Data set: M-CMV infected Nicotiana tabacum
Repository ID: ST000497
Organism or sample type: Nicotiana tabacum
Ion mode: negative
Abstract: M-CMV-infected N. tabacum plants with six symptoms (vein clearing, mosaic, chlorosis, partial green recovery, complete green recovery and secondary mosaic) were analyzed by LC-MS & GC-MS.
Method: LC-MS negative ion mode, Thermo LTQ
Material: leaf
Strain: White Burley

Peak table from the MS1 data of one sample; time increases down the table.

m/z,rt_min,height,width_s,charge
609.3,2.66,5.9e2,6,-
328.3,2.66,5.1e2,11,-
435.3,2.66,4.8e2,4,-
243.2,2.67,1.2e3,3,-
420.3,2.67,5.0e2,3,-
365.2,2.68,3.0e3,2,1
467.3,2.68,2.8e3,2,1
192.2,2.68,1.2e3,8,-
440.7,2.68,5.3e2,6,-
341.0,2.68,1.5e3,2,-
358.2,2.68,1.3e3,3,-
359.2,2.68,7.1e2,4,-
418.3,2.68,6.6e2,5,-
401.1,2.68,6.3e2,10,-
639.0,2.68,5.6e2,3,1
191.1,2.69,1.9e3,7,-
465.3,2.69,1.0e3,3,-
477.2,2.69,9.3e2,3,1
690.3,2.69,7.9e2,7,-
516.7,2.69,6.5e2,5,-
298.2,2.69,5.7e2,10,-
509.4,2.69,4.9e2,13,1
472.4,2.70,7.0e2,3,-
235.0,2.71,3.0e3,2,-
96.3,2.71,2.6e3,7,-
236.3,2.71,2.0e3,3,-
619.3,2.71,2.0e3,4,-
278.5,2.71,7.4e2,11,-
738.4,2.71,6.4e2,3,-
449.4,2.71,5.0e2,4,-
261.1,2.72,4.2e3,2,1
305.0,2.72,8.5e2,2,-
415.1,2.72,7.0e2,4,-
475.2,2.73,1.7e3,3,-
495.2,2.73,1.2e3,2,1
481.2,2.73,1.0e3,8,-
460.3,2.73,7.1e2,4,1
345.2,2.73,6.4e2,5,-
316.2,2.74,1.2e3,3,-
409.2,2.74,5.9e2,7,-
417.3,2.74,1.5e3,3,1
389.2,2.74,1.1e3,3,-
258.4,2.74,7.9e2,4,-
517.1,2.74,7.1e2,11,-
387.1,2.75,3.1e3,2,-
236.7,2.75,2.9e3,13,-
470.9,2.75,2.6e3,3,-
243.1,2.75,1.6e3,2,-
426.9,2.75,8.8e2,3,-
649.2,2.75,6.5e2,5,-
364.5,2.75,6.1e2,10,-
772.0,2.75,5.3e2,4,-
350.3,2.75,5.2e2,4,-
194.0,2.75,5.1e2,11,-
489.4,2.76,6.9e2,4,-
272.9,2.76,6.2e2,11,-
347.1,2.77,2.5e3,2,1
250.8,2.77,2.0e3,13,-
533.2,2.77,5.9e2,4,-
502.2,2.77,5.1e2,3,-
683.0,2.78,4.1e3,3,1
670.3,2.78,2.1e3,2,1
303.1,2.78,1.3e3,3,1
449.2,2.78,8.9e2,6,-
445.3,2.78,7.1e2,3,-
457.2,2.78,6.4e2,4,-
586.4,2.78,5.4e2,10,-
563.3,2.78,4.8e2,8,-
472.2,2.79,9.7e2,5,-
441.2,2.79,8.5e2,6,-
286.3,2.79,6.3e2,3,-
485.4,2.79,5.8e2,4,-
473.4,2.79,5.4e2,12,-
559.5,2.79,5.3e2,3,-
885.3,2.79,5.2e2,10,-
821.1,2.79,5.0e2,4,-
520.5,2.79,4.8e2,5,-
788.1,2.79,7.8e2,2,1
706.3,2.80,6.9e2,2,1
395.3,2.80,5.5e2,6,-
367.1,2.81,1.2e3,5,-
293.1,2.81,1.1e3,4,-
539.3,2.81,1.1e3,3,-
960.5,2.81,5.1e2,3,-
529.6,2.81,5.1e2,4,-
416.3,2.81,5.1e2,15,-
515.1,2.82,2.8e3,3,1
697.0,2.82,2.6e3,3,1
514.4,2.82,9.9e2,4,-
329.1,2.82,9.5e2,5,-
402.9,2.82,7.7e2,3,-
371.3,2.82,7.4e2,4,-
202.2,2.82,5.6e2,5,-
530.2,2.82,5.3e2,8,-
368.2,2.82,5.2e2,6,-
333.1,2.82,5.0e2,12,-
536.2,2.82,4.8e2,8,-
203.1,2.83,3.5e3,4,1
475.1,2.83,1.4e3,3,1
415.1,2.83,8.2e2,4,-
330.3,2.83,7.1e2,6,-
394.3,2.83,6.8e2,4,-
767.1,2.83,5.4e2,4,-
700.3,2.83,4.9e2,11,-
372.3,2.84,1.0e3,3,-
549.2,2.84,9.9e2,6,1
314.5,2.84,9.6e2,9,-
425.0,2.84,9.5e2,4,-
323.1,2.84,5.1e2,4,-
389.2,2.85,1.4e3,3,1
537.0,2.85,1.2e3,3,1
314.2,2.85,6.1e2,5,-
660.4,2.85,5.7e2,4,-
413.1,2.85,5.9e2,4,-
303.2,2.86,3.8e3,2,1
472.9,2.86,3.4e3,3,1
263.1,2.86,1.2e3,4,-
701.3,2.86,1.2e3,3,-
247.1,2.86,8.9e2,5,-
479.3,2.86,8.1e2,3,1
433.3,2.86,5.0e2,9,-
499.0,2.87,2.5e3,3,1
670.2,2.87,9.6e2,3,1
228.2,2.87,9.3e2,44,-
836.7,2.87,7.6e2,3,-
366.4,2.87,6.7e2,4,-
273.2,2.87,5.2e2,3,-
521.3,2.87,5.1e2,4,-
819.0,2.88,1.9e3,2,-
418.3,2.88,7.3e2,5,1
838.0,2.89,1.5e3,2,-
836.2,2.89,1.1e3,2,-
405.2,2.89,1.1e3,3,-
414.2,2.89,8.7e2,4,-
400.3,2.89,6.6e2,3,-
392.4,2.89,6.3e2,6,-
563.1,2.89,5.9e2,3,-
313.2,2.89,5.7e2,8,-
663.2,2.89,5.2e2,9,1
229.0,2.90,1.6e3,3,-
431.2,2.90,1.3e3,3,-
408.7,2.90,9.4e2,3,-
299.2,2.90,9.2e2,3,-
450.2,2.90,7.9e2,4,-
893.3,2.90,7.6e2,3,-
250.3,2.90,1.6e3,8,-
205.1,2.90,1.4e3,3,-
430.3,2.90,6.4e2,5,-
724.2,2.90,5.8e2,4,-
436.1,2.90,4.8e2,3,-
254.5,2.91,1.8e3,44,-
708.3,2.91,1.3e3,2,-
647.2,2.91,9.2e2,2,-
300.2,2.92,2.0e3,3,-
586.2,2.92,1.7e3,4,-
429.2,2.92,1.1e3,5,-
494.4,2.92,1.1e3,5,-
363.1,2.92,1.0e3,2,-
495.2,2.92,8.5e2,2,-
296.1,2.92,6.1e2,6,-
585.4,2.92,6.0e2,4,-
953.3,2.92,5.6e2,4,-
874.3,2.92,4.9e2,4,-
385.2,2.93,3.1e3,3,1
293.2,2.93,2.7e3,2,1
403.2,2.93,2.6e3,2,-
855.4,2.93,2.1e3,2,1
496.6,2.93,2.0e3,4,-
642.1,2.93,1.9e3,2,-
492.3,2.93,1.7e3,5,-
315.8,2.93,1.5e3,5,-
285.1,2.93,1.5e3,4,-
439.1,2.93,1.3e3,3,-
493.3,2.93,1.3e3,3,-
514.4,2.93,1.2e3,5,-
453.1,2.93,1.2e3,3,-
630.1,2.93,1.1e3,2,-
286.2,2.93,9.7e2,3,-
298.1,2.93,8.8e2,2,-
510.4,2.93,8.0e2,4,-
570.2,2.93,8.0e2,3,1
319.3,2.93,5.5e2,3,-
611.3,2.93,5.4e2,3,-
862.0,2.93,5.3e2,3,-
346.2,2.93,4.9e2,7,-
638.2,2.93,4.1e3,2,-
857.0,2.93,3.8e3,2,1
622.3,2.93,3.7e3,2,1
284.1,2.93,3.4e3,4,-
261.1,2.93,3.1e3,2,1
175.2,2.93,2.5e3,3,-
378.2,2.93,2.3e3,2,1
640.1,2.93,2.2e3,2,-
243.2,2.93,1.7e3,3,-
843.0,2.93,1.4e3,1,-
373.2,2.93,1.3e3,3,-
435.2,2.93,1.3e3,2,-
216.2,2.93,1.2e3,2,-
330.1,2.93,1.1e3,3,-
263.1,2.93,1.1e3,2,-
